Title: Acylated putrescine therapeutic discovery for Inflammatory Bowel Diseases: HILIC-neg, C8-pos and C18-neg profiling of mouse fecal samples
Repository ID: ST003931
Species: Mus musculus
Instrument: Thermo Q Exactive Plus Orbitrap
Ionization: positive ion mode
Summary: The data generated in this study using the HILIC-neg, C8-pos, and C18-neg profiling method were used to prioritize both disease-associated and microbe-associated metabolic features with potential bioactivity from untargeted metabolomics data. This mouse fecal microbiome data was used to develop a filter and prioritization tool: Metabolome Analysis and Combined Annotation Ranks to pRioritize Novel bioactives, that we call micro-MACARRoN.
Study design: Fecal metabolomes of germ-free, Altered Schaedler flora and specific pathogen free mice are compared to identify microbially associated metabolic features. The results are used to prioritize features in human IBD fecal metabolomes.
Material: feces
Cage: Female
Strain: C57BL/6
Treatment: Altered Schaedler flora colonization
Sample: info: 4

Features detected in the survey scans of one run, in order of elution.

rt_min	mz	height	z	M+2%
5.18	726.603	5.3e5	-	-
5.18	266.172	4.9e5	-	-
5.18	398.326	3.6e5	-	-
5.18	699.591	3.4e5	-	-
5.18	479.316	3.0e5	-	-
5.19	700.589	1.3e6	1	-
5.19	421.253	1.1e6	-	-
5.20	364.332	3.6e5	-	-
5.20	430.388	2.2e5	-	-
5.20	482.360	8.0e5	-	-
5.20	487.305	5.4e5	-	-
5.21	313.420	4.3e5	-	-
5.22	1043.789	1.2e6	-	-
5.22	707.502	9.6e5	-	-
5.23	760.531	9.2e5	-	-
5.23	652.539	7.9e5	-	-
5.23	443.315	7.9e5	-	-
5.24	669.547	8.0e5	-	-
5.24	289.274	6.8e5	-	-
5.24	762.503	1.3e6	-	-
5.25	709.510	9.3e5	-	-
5.25	682.039	8.2e5	-	-
5.25	735.483	9.9e5	-	-
5.26	689.582	9.7e5	-	-
5.26	652.541	9.2e5	-	-
5.26	747.520	1.0e6	-	-
5.27	429.372	8.6e5	-	-
5.27	356.274	6.9e5	-	-
5.28	429.252	1.4e6	-	-
5.29	331.124	6.7e5	-	-
5.29	525.374	5.2e5	-	-
5.29	356.284	3.7e5	-	-
5.29	700.589	9.5e5	1	-
5.29	724.511	5.0e5	-	-
5.29	331.445	4.6e5	-	-
5.29	585.476	3.9e5	-	-
5.30	503.694	4.3e5	-	-
5.30	565.227	2.2e5	-	-
5.30	371.295	5.2e5	-	-
5.31	497.239	4.8e5	-	-
5.31	371.238	2.7e5	-	-
5.31	414.322	2.7e5	-	-
5.31	533.046	2.4e5	-	-
5.31	458.347	2.3e5	-	-
5.31	566.348	1.2e6	1	-
5.31	421.253	1.2e6	-	-
5.31	387.326	1.2e6	-	-
5.31	389.326	8.8e5	-	-
5.31	480.315	6.2e5	-	-
5.31	489.241	3.2e5	-	-
5.32	726.604	1.2e6	-	-
5.32	628.497	6.6e5	1	-
5.32	539.038	6.1e5	-	-
5.32	483.223	5.6e5	-	-
5.32	672.525	5.1e5	-	-
5.32	360.308	3.7e5	-	-
5.32	341.295	9.4e5	-	-
5.32	771.528	4.0e5	-	-
5.32	489.354	3.3e5	-	-
5.32	455.267	2.4e5	-	-
5.33	540.446	1.1e6	-	-
5.33	584.472	9.9e5	-	-
5.33	518.370	3.8e5	3	-
5.33	799.037	2.8e5	-	-
5.33	554.046	2.3e5	-	-
5.33	725.608	2.2e5	-	-
5.33	568.054	4.5e5	-	-
5.33	340.393	2.8e5	-	-
5.33	769.040	2.7e5	-	-
5.33	738.605	1.3e6	1	13
5.33	414.338	1.2e6	1	-
5.33	452.394	1.1e6	-	-
5.33	393.336	1.0e6	-	-
5.33	680.486	6.6e5	2	-
5.33	702.498	6.5e5	-	-
5.33	364.341	5.2e5	-	-
5.33	485.271	3.8e5	-	-
5.33	737.608	3.6e5	-	-
5.33	538.703	3.5e5	-	-
5.33	447.269	3.3e5	-	-
5.33	347.315	3.3e5	-	-
5.33	506.331	3.3e5	-	-
5.33	383.295	2.7e5	-	-
5.33	725.515	2.6e5	-	-
5.33	509.240	2.4e5	-	-
5.33	348.281	2.3e5	-	-
5.34	283.263	1.3e6	1	-
5.34	408.367	1.0e6	1	-
5.34	395.255	8.5e5	1	-
5.34	725.014	6.4e5	-	-
5.34	303.289	4.7e5	-	-
5.34	423.288	4.3e5	-	-
5.34	541.450	4.3e5	-	-
5.34	289.293	4.2e5	-	-
5.34	553.378	4.1e5	-	-
5.34	752.619	3.4e5	-	-
5.34	768.538	4.2e5	-	-
5.34	592.364	4.0e5	-	-
5.34	597.520	3.5e5	-	-
5.34	474.344	3.4e5	-	-
5.34	489.020	3.1e5	-	-
5.34	327.008	2.3e5	-	-
5.35	399.326	5.3e5	-	-
5.35	506.360	5.3e5	-	-
5.35	394.340	2.7e5	-	-
5.36	464.313	1.4e6	1	-
5.36	508.376	4.5e5	1	-
5.36	413.342	4.0e5	-	-
5.36	568.388	3.5e5	-	-
5.36	467.279	3.3e5	-	-
5.36	703.502	2.3e5	-	-
5.36	656.491	4.3e5	-	-
5.36	658.472	4.1e5	-	-
5.36	681.505	3.1e5	1	-
5.36	675.486	2.4e5	-	-
5.36	391.341	2.4e5	-	-
5.36	951.692	2.4e5	1	-
5.36	1055.808	2.2e5	-	-
5.37	649.471	5.9e5	1	-
5.37	385.345	4.6e5	1	-
5.37	742.564	3.8e5	-	-
5.37	753.615	1.2e6	1	-
5.37	353.284	4.0e5	-	-
5.37	923.638	6.8e5	-	-
5.37	406.281	4.1e5	-	-
5.37	714.513	3.7e5	-	-
5.37	427.389	3.6e5	-	-
5.37	337.204	3.2e5	-	-
5.37	270.279	3.0e5	-	-
5.37	486.294	2.9e5	-	-
5.37	380.351	2.8e5	-	-
5.37	779.632	2.8e5	-	-
5.37	712.514	2.6e5	-	-
5.37	929.711	2.5e5	-	-
5.38	389.305	5.9e5	1	-
5.38	404.281	4.8e5	-	-
5.38	443.350	4.1e5	1	-
5.38	263.237	2.6e5	-	-
5.38	636.460	2.2e5	-	-
5.38	471.256	2.2e5	-	-
5.38	351.229	6.4e5	1	-
5.39	943.714	9.9e5	1	22
5.39	655.488	8.7e5	-	-
5.39	379.215	8.6e5	-	-
5.39	305.247	7.7e5	1	-
5.39	378.266	7.6e5	-	-
5.39	917.621	7.1e5	1	20
5.39	349.211	5.2e5	1	-
5.39	419.293	4.2e5	1	-
5.39	924.641	4.0e5	-	-
5.39	351.220	3.4e5	1	-
5.39	658.975	2.8e5	-	-
5.39	739.531	2.8e5	1	-
5.39	628.437	2.3e5	-	-
5.39	942.718	2.3e5	-	-
5.39	879.674	2.3e5	1	-
5.39	683.387	2.2e5	1	-
5.39	393.278	8.7e5	1	-
5.39	480.404	8.0e5	1	-
5.39	378.231	4.5e5	-	-
5.39	365.200	3.1e5	-	-
5.39	689.403	3.1e5	-	-
5.40	337.167	4.9e5	1	39
5.40	432.383	5.3e5	1	-
5.41	366.184	2.2e5	-	-
5.41	428.316	6.7e5	1	-
5.41	538.034	2.9e5	-	-
5.41	421.306	2.5e5	-	-
5.41	285.242	2.2e5	-	-
5.41	627.433	6.4e5	-	-
5.42	387.181	9.0e5	1	-
5.42	337.329	3.9e5	-	-
5.42	423.326	3.0e5	1	-
5.42	352.321	5.7e5	-	-
5.42	457.331	4.0e5	1	-
5.42	401.197	3.8e5	1	-
5.42	247.133	3.0e5	-	-
5.42	479.313	2.8e5	-	-
5.43	459.347	4.7e5	1	-
5.43	537.700	3.1e5	-	-
5.44	257.266	5.3e5	-	-
5.44	393.198	3.3e5	1	-
5.44	429.298	2.2e5	-	-
5.45	308.295	5.1e5	1	-
5.45	504.306	4.7e5	1	-
5.45	361.271	3.8e5	1	-
5.45	273.257	5.8e5	1	-
5.45	552.375	2.6e5	3	-
5.45	455.169	2.5e5	1	-
5.45	309.277	2.4e5	-	-
5.46	394.295	3.5e5	1	-
5.47	385.235	8.8e5	1	-
5.47	558.051	4.0e5	3	-
5.47	394.330	2.4e5	1	-
5.48	566.348	8.8e5	1	-
5.48	449.153	3.4e5	1	-
5.48	538.052	2.7e5	-	-
5.49	572.726	3.8e5	-	-
5.49	523.377	3.0e5	3	-
5.49	537.718	2.9e5	-	-
